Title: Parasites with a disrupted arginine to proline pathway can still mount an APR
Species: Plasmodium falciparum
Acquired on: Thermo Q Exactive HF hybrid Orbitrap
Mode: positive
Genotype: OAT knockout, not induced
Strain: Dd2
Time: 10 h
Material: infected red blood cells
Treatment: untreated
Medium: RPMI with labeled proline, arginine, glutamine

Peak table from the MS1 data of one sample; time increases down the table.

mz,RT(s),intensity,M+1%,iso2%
614.180,165,9.1e5,-,-
196.170,165,2.7e6,-,-
667.184,165,5.5e5,-,-
198.185,166,3.8e6,-,-
652.153,167,1.9e6,36,29
672.179,167,1.0e6,23,-
118.065,167,4.4e5,-,-
697.210,167,1.1e6,41,28
216.085,167,5.9e5,-,-
179.128,167,5.4e5,-,-
74.096,167,7.5e5,-,-
251.185,168,8.5e5,-,-
100.076,168,3.3e6,-,-
196.170,168,3.0e6,-,-
158.027,169,8.9e5,-,-
186.222,169,3.4e6,-,-
193.144,169,5.7e5,-,-
651.145,170,7.4e5,-,-
100.076,171,3.0e6,-,-
193.144,171,5.6e5,-,-
196.170,172,2.8e6,-,-
74.096,172,7.0e5,-,-
179.128,172,6.9e5,-,-
118.065,172,4.3e5,-,-
193.144,174,6.4e5,-,-
187.225,175,5.0e5,-,-
113.035,175,4.3e5,-,-
193.144,176,5.8e5,-,-
118.065,176,4.4e5,-,-
142.123,177,4.1e5,-,-
127.050,177,4.3e5,-,-
338.050,178,6.1e5,-,-
713.066,178,4.5e5,-,-
74.096,178,6.6e5,-,-
340.047,178,5.1e5,-,-
100.076,179,3.0e6,-,-
196.170,179,2.9e6,-,-
158.027,180,9.2e5,-,-
192.052,180,5.9e5,-,-
125.090,180,1.9e6,-,-
